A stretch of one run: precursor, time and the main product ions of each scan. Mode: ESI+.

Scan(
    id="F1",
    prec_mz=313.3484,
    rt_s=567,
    mz_values=[147.045,157.090,161.198,186.987,189.136,195.069,199.013,235.160,237.117,239.040,253.131,267.180,270.121,271.123,277.113,294.244,295.174,296.104],
    intensity_values=[4.5,3.8,4.0,4.8,8.8,4.1,4.1,6.5,6.5,10.6,10.2,20.3,4.5,8.0,15.5,9.5,100.0,19.2]
)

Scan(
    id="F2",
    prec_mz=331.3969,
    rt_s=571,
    mz_values=[147.068,161.058,163.053,189.132,191.136,201.072,203.097,211.131,221.097,225.121,239.135,253.122,267.186,277.203,295.178,296.114,313.138,314.153],
    intensity_values=[2.9,3.4,3.2,15.0,5.7,3.2,4.9,2.9,4.5,5.2,4.3,5.4,4.4,7.9,59.2,11.9,100.0,20.2]
)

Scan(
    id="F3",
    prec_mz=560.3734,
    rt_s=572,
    mz_values=[524.088,525.082,542.082,543.069,544.046],
    intensity_values=[12.4,6.0,100.0,33.0,6.6]
)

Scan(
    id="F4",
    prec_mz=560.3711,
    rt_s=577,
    mz_values=[344.998,441.121,448.109,499.093,509.073,524.081,525.097,526.034,541.135,542.062,543.063,544.036],
    intensity_values=[4.4,2.6,2.9,3.5,2.0,13.5,7.1,2.7,6.6,100.0,50.5,11.5]
)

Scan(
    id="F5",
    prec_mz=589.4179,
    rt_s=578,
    mz_values=[270.974,282.959,287.002,298.995,317.037,344.071,511.028,538.990,545.089,557.061,558.026,561.065,570.223,571.046,572.037,573.050],
    intensity_values=[2.7,2.7,3.7,2.4,2.2,4.8,2.1,2.9,4.7,17.4,3.7,4.4,3.9,100.0,30.1,8.3]
)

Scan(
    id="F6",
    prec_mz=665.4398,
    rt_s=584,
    mz_values=[629.098,630.104,647.125,648.102,649.098,650.076],
    intensity_values=[7.6,4.6,100.0,40.9,18.2,2.9]
)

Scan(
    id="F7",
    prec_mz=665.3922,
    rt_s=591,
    mz_values=[607.360,629.130,630.070,631.155,632.221,646.175,647.090,648.086,649.071],
    intensity_values=[2.5,13.3,3.7,3.2,2.2,9.1,100.0,45.4,13.5]
)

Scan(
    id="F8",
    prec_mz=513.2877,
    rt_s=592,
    mz_values=[434.983,437.102,451.114,453.010,454.107,467.076,468.077,469.090,470.062,471.044,471.974,485.055,486.075,495.033,496.001,497.164,498.037,499.050],
    intensity_values=[11.9,8.4,16.8,11.9,10.9,90.9,24.0,39.4,25.3,42.4,12.1,100.0,29.5,95.4,26.1,7.3,28.3,9.3]
)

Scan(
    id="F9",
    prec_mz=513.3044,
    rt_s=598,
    mz_values=[371.241,435.001,451.096,467.087,468.147,469.048,470.010,471.069,472.048,483.353,484.324,485.017,485.991,494.060,495.005,495.234,495.992,497.121],
    intensity_values=[14.5,14.7,23.8,59.9,19.2,25.3,16.0,44.2,19.1,82.4,33.5,61.9,25.9,16.9,100.0,17.6,34.4,15.0]
)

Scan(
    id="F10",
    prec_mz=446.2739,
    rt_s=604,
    mz_values=[356.179,384.155,401.266,410.235,411.241,412.132,413.142,415.205,426.180,427.078,428.084,429.056,430.016],
    intensity_values=[2.3,3.7,2.2,4.0,3.8,5.4,3.1,2.3,3.2,22.4,100.0,32.2,4.9]
)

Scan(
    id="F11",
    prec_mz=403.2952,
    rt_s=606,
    mz_values=[195.096,215.169,282.214,311.236,329.244,341.228,357.196,359.256,366.137,367.175,371.165,373.139,383.082,384.156,385.125,385.973,393.734,401.234],
    intensity_values=[8.5,6.0,10.6,24.9,65.2,13.4,9.7,69.2,6.6,14.0,14.6,7.3,8.8,24.7,100.0,6.0,7.9,26.0]
)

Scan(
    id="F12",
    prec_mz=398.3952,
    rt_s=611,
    mz_values=[296.290,311.999,325.033,327.032,328.041,338.052,339.031,340.072,341.007,341.993,351.019,355.023,356.048,357.105,366.014,369.016,370.029,382.983],
    intensity_values=[71.2,4.7,4.4,7.7,4.2,4.2,4.3,7.3,3.6,4.6,10.2,100.0,24.5,3.1,6.3,3.8,4.3,13.8]
)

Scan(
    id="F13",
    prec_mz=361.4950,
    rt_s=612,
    mz_values=[189.143,191.094,201.084,203.071,255.188,265.166,283.187,293.111,297.138,301.148,311.160,312.154,315.171,325.180,326.202,329.123,342.171,343.157],
    intensity_values=[16.2,6.9,16.9,11.2,8.0,7.6,26.5,35.2,6.9,9.1,85.0,7.4,11.1,71.9,10.7,35.8,11.1,100.0]
)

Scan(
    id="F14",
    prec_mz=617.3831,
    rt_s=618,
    mz_values=[203.093,287.008,330.238,331.139,385.018,392.969,408.931,413.096,553.269,563.225,581.162,582.046,583.197,598.257,599.172,599.956,600.210,601.114],
    intensity_values=[17.2,21.1,7.9,10.4,10.9,6.1,9.5,7.9,8.2,13.9,23.1,13.1,21.0,24.4,100.0,8.5,19.3,37.6]
)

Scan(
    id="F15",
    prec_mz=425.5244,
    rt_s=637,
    mz_values=[184.161,267.123,271.134,283.135,285.154,315.080,322.289,327.052,355.068,363.220,364.206,382.993,395.211,405.171,406.228,407.230,408.235,409.218],
    intensity_values=[6.0,7.0,5.5,6.4,7.1,33.6,6.2,17.0,17.3,100.0,27.7,7.6,6.1,7.3,5.5,46.1,17.2,5.9]
)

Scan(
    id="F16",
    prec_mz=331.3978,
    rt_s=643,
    mz_values=[161.125,187.131,189.159,191.141,201.145,203.115,221.109,223.111,225.114,235.127,240.271,253.149,267.189,277.202,295.154,296.178,313.166,314.170],
    intensity_values=[3.0,6.3,16.4,8.6,5.8,6.5,6.3,2.9,3.0,4.1,4.0,5.1,4.0,7.1,52.1,11.8,100.0,22.7]
)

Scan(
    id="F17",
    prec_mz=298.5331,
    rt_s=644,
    mz_values=[148.078,153.178,158.151,196.083,201.053,210.863,219.116,233.172,240.053,248.031,252.240,254.052,269.209,270.209,279.199,280.085,281.052,283.241],
    intensity_values=[4.2,24.1,100.0,8.6,23.1,3.7,18.1,4.0,22.1,17.2,14.6,7.2,20.2,8.4,86.5,20.7,16.8,13.8]
)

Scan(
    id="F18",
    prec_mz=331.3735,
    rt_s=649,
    mz_values=[109.082,147.051,161.117,177.099,185.080,189.137,191.136,201.087,221.084,237.070,239.095,253.136,267.227,277.165,295.175,296.161,313.168,314.133],
    intensity_values=[3.6,4.6,5.3,3.3,3.9,12.1,5.6,5.0,7.4,4.1,3.3,5.1,5.9,9.5,46.9,15.6,100.0,19.9]
)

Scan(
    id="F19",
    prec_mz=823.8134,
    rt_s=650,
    mz_values=[369.071,423.145,424.121,477.295,478.177,551.196,569.170,623.187,624.183,677.266,678.312,695.281,751.329,752.336,769.337,770.227,804.377,805.070],
    intensity_values=[11.1,47.2,10.1,26.2,9.9,19.2,45.6,100.0,26.4,52.6,16.4,31.1,54.4,20.4,70.9,19.7,9.9,9.1]
)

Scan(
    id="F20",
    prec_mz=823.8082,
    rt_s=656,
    mz_values=[423.173,477.313,569.182,623.231,624.164,627.117,644.033,677.274,751.258,769.265,770.258,785.226,786.143,786.916,803.121,803.603,804.116,805.182],
    intensity_values=[26.5,23.2,30.7,71.1,29.1,16.9,12.9,32.3,25.7,62.3,28.4,20.3,14.2,13.1,100.0,18.4,57.8,37.8]
)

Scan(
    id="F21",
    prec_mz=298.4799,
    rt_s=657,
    mz_values=[111.072,113.067,131.077,149.084,163.085,183.107,184.178,189.066,243.207,261.170,268.287,270.209,279.230,280.147,281.835,282.259,283.085,295.317],
    intensity_values=[8.7,14.0,7.9,9.8,5.8,28.2,6.4,6.8,9.5,44.3,64.3,38.4,100.0,7.0,5.6,35.8,19.1,7.4]
)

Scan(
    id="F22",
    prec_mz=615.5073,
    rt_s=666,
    mz_values=[201.086,393.088,394.022,421.012,435.047,453.047,454.010,479.071,480.046,481.104,533.050,573.168,579.199,580.024,581.163,597.161,598.101,599.115],
    intensity_values=[13.4,11.2,7.3,24.9,16.5,100.0,17.8,54.5,14.4,12.7,12.0,8.3,19.8,5.9,6.7,75.7,19.2,5.7]
)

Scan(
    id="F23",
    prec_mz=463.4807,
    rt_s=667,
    mz_values=[156.006,199.008,214.993,243.095,278.085,322.272,337.051,338.119,363.143,377.110,378.081,392.165,421.111,426.271,444.241,444.951,445.197,446.140],
    intensity_values=[3.5,15.1,9.5,2.7,2.2,2.2,100.0,17.6,2.3,23.9,2.8,3.0,2.2,2.2,19.1,3.9,4.4,4.4]
)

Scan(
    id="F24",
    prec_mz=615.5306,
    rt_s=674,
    mz_values=[201.166,393.046,394.044,421.170,453.039,454.058,477.334,479.045,480.106,533.083,561.194,579.074,580.166,581.151,596.187,597.195,598.126,599.159],
    intensity_values=[14.0,15.4,7.7,11.6,100.0,18.7,9.2,47.0,14.1,9.6,10.3,14.5,10.8,18.2,9.7,80.5,53.4,61.7]
)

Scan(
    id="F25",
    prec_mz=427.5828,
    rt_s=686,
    mz_values=[147.081,159.109,175.051,211.116,267.126,285.144,297.150,301.174,303.130,307.198,339.207,366.171,381.325,382.261,391.227,408.223,409.263,410.222],
    intensity_values=[18.2,10.8,11.4,9.8,12.5,26.0,11.1,11.5,23.3,14.7,13.0,10.6,20.0,10.6,26.0,20.6,100.0,25.2]
)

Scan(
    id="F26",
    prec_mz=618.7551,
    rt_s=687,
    mz_values=[203.181,293.174,311.216,313.170,381.077,391.147,397.109,447.068,499.345,563.130,581.124,582.143,583.180,584.104,599.150,600.166,601.152,602.244],
    intensity_values=[28.2,7.7,10.4,12.1,8.5,7.2,10.7,7.2,8.7,12.3,65.0,16.9,27.1,19.7,100.0,38.5,48.0,15.5]
)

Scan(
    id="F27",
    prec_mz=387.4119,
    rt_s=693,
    mz_values=[135.143,149.142,163.110,177.156,181.079,283.255,285.223,299.202,309.175,323.243,325.227,341.248,342.282,351.201,359.270,360.311,369.209,370.245],
    intensity_values=[12.2,46.6,27.2,15.5,30.2,16.5,14.9,13.2,22.8,58.2,14.4,71.6,15.3,47.3,55.6,15.6,100.0,25.0]
)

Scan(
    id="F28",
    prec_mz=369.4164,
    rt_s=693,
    mz_values=[173.168,175.064,177.185,227.133,241.177,253.095,295.190,313.178,323.239,324.245,325.308,333.202,341.214,351.231,352.214],
    intensity_values=[3.1,2.4,3.3,2.1,2.6,2.1,3.4,2.9,32.5,9.9,4.6,2.8,3.3,100.0,26.0]
)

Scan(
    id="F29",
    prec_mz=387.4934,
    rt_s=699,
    mz_values=[149.151,163.149,175.123,177.155,181.059,227.164,285.232,299.193,309.207,323.227,325.293,341.242,342.242,351.230,359.290,360.307,369.240,370.230],
    intensity_values=[33.8,16.6,12.0,17.8,34.6,12.0,13.0,20.4,28.7,43.6,21.7,49.1,11.7,36.1,60.0,11.0,100.0,27.2]
)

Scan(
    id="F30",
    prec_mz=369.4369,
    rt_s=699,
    mz_values=[175.103,177.116,201.108,213.052,239.080,253.237,259.174,267.211,273.120,281.226,299.066,313.140,323.235,324.217,325.251,341.239,351.206,352.212],
    intensity_values=[2.8,3.7,2.4,2.4,2.0,3.6,2.3,2.8,5.7,2.2,2.8,6.0,28.6,6.8,7.8,6.4,100.0,17.1]
)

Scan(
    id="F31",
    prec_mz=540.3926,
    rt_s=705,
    mz_values=[494.070,496.121,497.136,508.101,512.048,521.278,522.095,523.121,524.124,525.069,526.044,527.040],
    intensity_values=[2.5,6.8,2.8,2.1,2.4,3.1,58.8,22.2,9.1,100.0,36.0,12.5]
)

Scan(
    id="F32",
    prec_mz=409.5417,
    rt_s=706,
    mz_values=[185.135,195.075,213.087,214.220,249.108,251.140,265.113,267.139,268.144,295.141,307.138,309.159,310.179,321.149,322.254,334.084,391.268,392.214],
    intensity_values=[7.7,7.6,32.8,7.2,8.9,16.2,13.3,100.0,18.8,21.6,17.3,35.3,7.7,35.7,10.3,13.3,21.7,15.9]
)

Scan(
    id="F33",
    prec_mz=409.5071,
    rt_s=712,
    mz_values=[211.177,213.104,251.126,266.134,267.150,283.125,295.181,307.234,309.161,321.224,322.196,334.117,335.101,378.187,381.251,390.206,391.266,392.218],
    intensity_values=[13.2,43.7,20.9,13.3,93.9,13.9,28.3,16.0,36.9,32.2,12.4,45.6,41.0,31.3,13.0,20.8,77.1,100.0]
)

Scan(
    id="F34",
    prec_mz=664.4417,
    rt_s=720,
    mz_values=[646.385,647.312,648.282],
    intensity_values=[100.0,50.3,12.5]
)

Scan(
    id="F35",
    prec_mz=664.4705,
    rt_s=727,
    mz_values=[293.186,495.260,523.283,535.079,549.309,551.279,552.229,607.329,608.370,627.123,644.309,644.569,645.314,646.367,647.325,648.303,654.481],
    intensity_values=[2.5,3.0,6.1,2.2,2.0,9.2,4.8,19.6,4.2,2.7,4.6,3.5,9.7,100.0,52.6,13.6,2.3]
)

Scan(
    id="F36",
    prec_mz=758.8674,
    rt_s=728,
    mz_values=[342.023,501.053,599.491,703.888,710.334,712.119,721.274,722.001,723.562,724.319,726.356,738.176,738.655,739.273,739.472,740.238,741.444,742.178],
    intensity_values=[36.2,30.7,33.8,30.5,43.4,35.9,32.6,43.9,30.2,57.3,32.9,100.0,71.0,66.6,47.2,69.1,48.2,32.5]
)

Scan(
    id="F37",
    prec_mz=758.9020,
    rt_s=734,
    mz_values=[443.928,502.216,502.427,555.585,587.308,601.333,659.384,661.337,665.390,696.116,700.772,719.585,728.430,738.444,739.316,741.005,741.232,741.456],
    intensity_values=[29.3,45.1,30.2,35.4,31.8,37.6,26.5,39.0,43.7,43.7,65.2,29.4,26.7,100.0,92.3,51.0,50.8,43.7]
)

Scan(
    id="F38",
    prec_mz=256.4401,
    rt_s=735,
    mz_values=[100.055,102.098,107.054,116.061,128.001,130.095,144.078,149.135,158.092,172.061,186.077,186.991,213.039,214.078,231.943,235.115,237.177,238.137],
    intensity_values=[8.4,100.0,9.2,57.6,8.5,29.4,9.5,13.9,10.6,26.6,13.6,6.9,10.6,19.9,14.9,10.7,27.5,7.3]
)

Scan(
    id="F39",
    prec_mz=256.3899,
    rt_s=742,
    mz_values=[102.130,106.997,109.097,135.102,143.018,144.030,149.056,153.065,157.185,159.119,185.162,195.066,213.186,219.187,220.016,236.889,237.211,238.175],
    intensity_values=[4.8,5.3,4.2,10.2,5.2,4.8,7.1,4.9,4.8,4.8,12.1,7.6,7.5,49.5,9.6,14.1,100.0,11.4]
)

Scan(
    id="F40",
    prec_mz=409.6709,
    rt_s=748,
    mz_values=[199.104,211.123,212.148,213.080,225.112,227.116,245.126,251.123,254.183,265.150,267.184,269.150,270.100,284.128,285.127,293.173,391.260,392.289],
    intensity_values=[6.9,62.2,11.2,6.2,3.9,4.0,7.8,10.5,4.2,8.3,6.6,100.0,13.2,4.3,6.8,3.9,22.9,4.5]
)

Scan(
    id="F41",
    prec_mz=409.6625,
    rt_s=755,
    mz_values=[209.085,211.126,212.114,215.061,251.126,265.135,267.125,269.148,270.154,283.165,285.135,307.226,321.144,339.172,353.216,363.213,391.276,392.326],
    intensity_values=[9.0,73.5,11.9,16.9,17.6,9.6,19.0,100.0,18.6,10.2,11.0,8.6,10.4,11.8,10.5,13.8,78.0,10.4]
)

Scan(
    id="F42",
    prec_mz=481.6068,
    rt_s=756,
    mz_values=[339.198,355.188,356.157,407.158,453.341,462.242,463.200,464.159],
    intensity_values=[2.5,100.0,27.9,3.2,37.2,3.2,4.1,3.1]
)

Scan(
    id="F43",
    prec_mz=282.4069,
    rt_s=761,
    mz_values=[109.125,121.125,123.134,135.112,142.114,149.102,163.174,165.149,167.102,177.192,191.198,245.204,247.225,248.206,263.211,264.177,265.234,266.167],
    intensity_values=[7.5,7.8,12.4,14.0,6.5,21.3,14.3,7.3,7.5,10.9,10.4,19.0,100.0,19.7,25.9,11.5,69.8,7.9]
)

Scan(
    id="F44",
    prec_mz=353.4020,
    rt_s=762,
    mz_values=[115.991,122.991,147.053,163.084,186.209,189.233,223.116,227.084,240.116,293.178,301.304,306.209,334.119,335.195,336.091,336.333,345.147,351.334],
    intensity_values=[16.1,13.5,9.2,15.0,13.3,16.3,13.2,9.3,8.7,18.7,8.5,13.1,100.0,74.8,37.3,28.9,16.9,8.6]
)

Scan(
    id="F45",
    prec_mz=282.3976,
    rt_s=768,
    mz_values=[111.121,121.121,135.110,137.057,149.159,151.087,163.116,165.072,177.146,191.176,195.090,245.152,247.222,248.310,263.175,264.189,265.222,266.202],
    intensity_values=[7.2,9.6,14.9,8.8,17.7,7.1,19.4,7.4,9.5,8.7,8.1,15.8,100.0,11.1,35.7,12.5,73.2,9.3]
)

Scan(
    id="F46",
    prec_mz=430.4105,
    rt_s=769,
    mz_values=[214.049,316.173,358.239,384.261,394.251,395.241,411.327,412.250,413.261,414.207],
    intensity_values=[3.8,2.0,3.1,2.1,12.1,3.5,5.3,100.0,34.0,3.3]
)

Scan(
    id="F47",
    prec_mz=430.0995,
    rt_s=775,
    mz_values=[269.161,283.217,285.146,287.172,315.157,316.126,327.205,341.241,365.310,375.257,383.282,384.303,393.291,394.265,410.309,411.260,412.243,413.282],
    intensity_values=[3.7,6.2,7.3,6.4,5.7,3.4,3.7,3.8,6.3,4.4,33.0,12.7,48.2,16.0,3.5,100.0,72.3,12.9]
)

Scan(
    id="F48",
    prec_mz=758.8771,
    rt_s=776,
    mz_values=[411.323,451.338,465.210,478.678,502.240,531.407,566.153,633.416,634.297,654.334,674.444,695.341,698.342,719.182,724.227,738.360,740.335,741.609],
    intensity_values=[62.5,62.2,63.8,71.3,92.4,70.0,90.9,72.4,100.0,77.7,59.7,57.8,83.7,63.6,78.8,91.3,67.5,62.4]
)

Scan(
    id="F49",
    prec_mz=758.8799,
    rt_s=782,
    mz_values=[371.774,409.191,503.263,538.021,542.334,616.866,633.308,645.470,657.053,677.382,678.421,679.406,711.471,721.267,738.459,739.253,740.395,741.712],
    intensity_values=[32.0,80.8,61.0,72.7,33.2,51.2,37.0,29.7,31.0,100.0,53.6,42.8,32.7,46.6,55.9,56.7,46.2,33.6]
)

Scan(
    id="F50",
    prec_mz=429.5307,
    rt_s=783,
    mz_values=[168.085,194.038,231.104,257.189,261.082,316.179,356.215,369.242,383.296,384.303,386.257,392.265,393.275,394.261,410.269,411.282,412.223,413.269],
    intensity_values=[7.4,4.7,2.8,3.4,3.1,4.1,3.1,6.7,15.1,4.9,2.9,5.8,14.0,21.2,22.9,36.5,100.0,5.3]
)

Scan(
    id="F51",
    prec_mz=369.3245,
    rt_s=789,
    mz_values=[175.094,185.086,227.258,229.193,241.173,267.249,273.077,309.212,313.216,323.238,324.110,325.067,333.265,341.203,349.282,350.180,351.211,352.204],
    intensity_values=[4.1,5.2,4.7,5.6,8.7,3.4,5.5,4.0,8.4,33.9,4.0,3.5,5.0,3.7,5.9,4.3,100.0,18.2]
)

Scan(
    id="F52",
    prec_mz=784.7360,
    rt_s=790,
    mz_values=[343.303,465.680,501.264,502.307,522.326,597.362,598.371,599.368,613.426,721.545,722.422,723.443,747.309,763.459,765.725,767.513,779.468,780.409],
    intensity_values=[12.6,12.3,29.5,27.1,15.2,20.7,59.2,17.3,12.0,31.4,59.8,25.4,12.1,23.6,21.6,13.4,100.0,39.5]
)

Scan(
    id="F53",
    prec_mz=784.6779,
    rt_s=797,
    mz_values=[395.326,489.344,491.319,504.321,509.265,529.418,598.480,722.514,723.404,730.350,742.982,749.391,764.461,765.451,766.403,767.559,768.391,780.569],
    intensity_values=[29.4,29.6,25.6,34.2,27.9,59.4,67.7,100.0,43.8,35.0,25.7,36.5,66.0,60.9,48.9,50.4,24.8,26.4]
)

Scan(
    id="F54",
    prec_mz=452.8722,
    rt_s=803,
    mz_values=[184.170,311.271,312.346,313.383,412.245,435.226,436.177,436.397],
    intensity_values=[5.0,2.2,100.0,18.2,2.0,2.2,4.9,2.8]
)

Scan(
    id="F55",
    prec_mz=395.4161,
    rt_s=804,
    mz_values=[211.007,293.256,311.165,331.843,350.975,354.145,371.663,372.191,372.459,372.674,373.107,373.773,374.156,374.669,375.074,375.392,376.203,377.229],
    intensity_values=[39.1,61.5,68.1,32.7,39.0,47.4,37.2,97.1,93.0,85.8,100.0,68.4,99.8,37.2,32.8,69.0,51.1,94.1]
)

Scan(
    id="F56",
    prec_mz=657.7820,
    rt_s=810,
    mz_values=[319.190,320.171,375.248,376.287,399.278,400.151,403.336,594.366,610.125,614.959,622.835,625.628,627.367,639.061,639.404,641.337,646.612],
    intensity_values=[100.0,14.4,33.1,4.7,3.8,2.9,2.5,2.4,2.8,2.7,2.4,3.3,3.2,2.2,2.5,2.8,2.1]
)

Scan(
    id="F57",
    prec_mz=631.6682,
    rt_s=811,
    mz_values=[203.022,319.189,320.321,335.239,343.105,345.282,346.980,375.185,376.259,395.241,447.418,481.209,546.581,585.484,589.963,612.450,613.295,613.465],
    intensity_values=[3.8,100.0,11.4,7.1,4.3,4.3,4.3,50.1,10.0,4.1,3.8,4.0,3.8,5.8,3.9,6.4,5.1,5.2]
)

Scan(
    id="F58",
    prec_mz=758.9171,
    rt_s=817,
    mz_values=[427.190,473.322,502.352,503.434,515.390,578.265,587.212,616.489,694.476,696.310,713.396,727.382,732.294,739.467,740.469,741.348,741.831,753.514],
    intensity_values=[34.8,42.4,77.6,39.7,41.7,33.4,43.2,42.5,82.3,46.4,100.0,38.6,36.0,58.4,75.3,45.3,37.2,34.5]
)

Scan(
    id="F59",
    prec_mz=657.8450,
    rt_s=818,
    mz_values=[319.198,320.216,321.161,339.275,361.213,373.391,375.249,376.263,383.219,385.063,399.125,470.210,579.298,637.548,638.414,639.298,639.533,641.463],
    intensity_values=[100.0,19.7,3.4,2.9,3.1,3.6,28.2,5.8,3.4,3.4,4.0,3.0,3.5,7.7,8.2,5.1,2.8,4.6]
)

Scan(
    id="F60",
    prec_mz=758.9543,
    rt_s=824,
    mz_values=[461.380,463.179,487.141,504.199,577.320,578.235,578.400,578.554,578.843,583.298,584.422,587.487,588.303,712.474,738.302,739.060,740.355,741.295],
    intensity_values=[71.8,64.6,67.7,58.2,73.0,80.7,63.1,71.2,79.4,83.7,89.6,55.8,71.5,58.6,100.0,65.0,82.0,80.6]
)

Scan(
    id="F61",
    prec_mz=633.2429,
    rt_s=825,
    mz_values=[319.223,375.260,467.170,499.215,601.240,602.221,603.202],
    intensity_values=[6.3,3.7,2.1,6.6,100.0,35.7,12.1]
)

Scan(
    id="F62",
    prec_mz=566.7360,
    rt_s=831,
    mz_values=[254.125,341.246,342.288,359.286,363.136,386.256,387.219,387.715,388.208,388.702,389.246,415.218,499.516,507.298,508.929,510.196,547.512,551.235],
    intensity_values=[4.2,82.2,21.1,5.5,4.0,14.5,100.0,47.4,73.6,36.2,12.1,4.1,7.0,10.6,4.9,4.1,4.2,6.5]
)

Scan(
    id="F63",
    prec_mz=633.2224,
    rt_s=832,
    mz_values=[313.251,319.192,320.168,335.170,375.219,403.148,451.279,573.458,587.343,597.469,601.200,602.180,611.273,613.397,614.980,615.576,617.423,631.490],
    intensity_values=[5.2,59.5,10.3,7.0,41.8,5.0,4.6,9.3,7.1,6.1,100.0,30.9,6.0,8.1,6.9,4.9,5.7,8.2]
)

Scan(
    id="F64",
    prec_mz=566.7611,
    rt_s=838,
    mz_values=[283.105,296.323,313.296,323.061,341.297,387.274,387.741,435.263,467.232,494.290,507.246,519.392,531.294,547.384,548.513,549.364,550.464,551.288],
    intensity_values=[22.4,20.8,24.7,20.4,73.8,68.0,26.4,24.0,30.9,31.2,35.0,22.7,23.4,100.0,96.9,90.4,24.3,39.8]
)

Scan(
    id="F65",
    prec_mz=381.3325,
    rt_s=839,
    mz_values=[135.108,138.115,195.065,205.158,217.006,253.068,255.047,295.146,295.897,329.269,331.212,339.097,350.176,355.897,358.950,361.243,362.193,364.176],
    intensity_values=[33.9,42.4,46.8,27.8,29.2,64.5,49.6,43.7,35.3,31.7,73.9,100.0,30.2,26.4,43.5,29.2,47.0,36.4]
)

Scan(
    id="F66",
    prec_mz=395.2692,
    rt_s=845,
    mz_values=[251.137,252.208,253.134,268.164,269.128,270.261,271.197,283.196,293.200,297.240,307.201,311.152,312.195,325.166,335.285,375.236,377.262,378.266],
    intensity_values=[38.2,11.8,24.0,18.7,69.6,12.0,14.8,13.8,54.0,14.4,19.3,99.2,21.7,23.2,12.4,11.9,100.0,24.6]
)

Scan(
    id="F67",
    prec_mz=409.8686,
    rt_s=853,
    mz_values=[133.014,147.033,189.058,203.043,217.016,229.077,243.038,269.102,283.169,284.166,285.104,286.135,297.102,311.193,325.193,339.182,340.143,391.247],
    intensity_values=[5.6,5.8,15.3,8.9,10.6,8.3,7.0,10.2,22.1,8.6,100.0,20.3,11.4,5.8,11.9,28.1,10.4,10.9]
)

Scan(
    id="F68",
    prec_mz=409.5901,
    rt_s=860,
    mz_values=[173.110,209.129,229.067,269.070,282.131,283.209,285.122,286.133,296.126,321.152,325.189,339.224,367.272,376.244,390.257,391.045,391.264,392.192],
    intensity_values=[14.9,15.1,14.7,18.1,19.3,37.6,100.0,11.4,18.1,14.1,11.2,30.6,26.7,14.2,23.8,12.9,42.3,11.2]
)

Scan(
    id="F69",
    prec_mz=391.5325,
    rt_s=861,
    mz_values=[113.088,149.012,149.998,167.004,167.962,260.312,260.772,278.335,279.032,279.809],
    intensity_values=[4.9,100.0,7.4,22.1,3.8,4.0,5.1,2.9,38.3,2.6]
)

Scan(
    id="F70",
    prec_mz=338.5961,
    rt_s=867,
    mz_values=[107.140,111.146,123.128,135.159,149.163,163.167,177.159,191.183,212.200,219.204,226.210,254.245,268.302,282.226,303.279,304.270,321.286,322.284],
    intensity_values=[5.3,5.3,6.6,9.3,10.6,10.4,6.3,8.5,5.4,5.8,6.6,8.6,5.6,6.1,100.0,21.8,98.5,25.0]
)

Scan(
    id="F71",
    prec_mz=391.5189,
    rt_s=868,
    mz_values=[112.961,148.997,149.983,166.977,195.031,249.176,259.915,260.203,261.118,267.089,268.153,278.108,279.054,280.010,281.178,305.108,307.111,321.161],
    intensity_values=[4.7,100.0,6.8,32.8,2.8,3.6,3.3,6.4,3.5,3.7,6.1,3.6,35.1,3.2,2.5,2.7,2.6,4.1]
)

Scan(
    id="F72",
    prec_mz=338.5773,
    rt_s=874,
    mz_values=[111.139,121.100,123.145,135.171,149.141,163.135,177.162,191.133,205.194,226.225,240.191,247.239,254.243,282.271,303.271,304.280,321.294,322.262],
    intensity_values=[7.3,8.7,6.7,13.8,10.8,9.6,11.6,8.5,8.8,6.7,8.3,7.0,8.0,6.4,99.8,20.2,100.0,19.9]
)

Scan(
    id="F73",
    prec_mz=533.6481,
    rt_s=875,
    mz_values=[195.029,251.135,277.133,337.214,377.289,447.348,461.190,475.272,482.459,487.282,489.245,500.256,514.296,515.063,515.373,516.333,517.390,531.445],
    intensity_values=[32.7,26.3,37.5,21.9,23.1,37.7,21.6,22.5,31.5,21.7,100.0,30.2,25.4,26.4,40.7,60.4,23.7,29.3]
)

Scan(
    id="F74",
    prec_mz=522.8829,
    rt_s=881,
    mz_values=[268.268,270.290,271.291,296.337,298.324,299.332,477.195,478.498],
    intensity_values=[2.6,75.5,12.4,8.4,100.0,19.6,2.0,2.8]
)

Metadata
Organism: Fungi
Mass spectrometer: amaZon X
Preparation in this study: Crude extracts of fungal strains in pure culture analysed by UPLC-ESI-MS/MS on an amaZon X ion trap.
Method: UPLC-ESI-MS/MS, amaZon X
Material: crude extract of pure fungal culture
Setting: root endosphere isolate
Dataset: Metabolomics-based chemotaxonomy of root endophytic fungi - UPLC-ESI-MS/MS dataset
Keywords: Endophytes, Fungi
Repository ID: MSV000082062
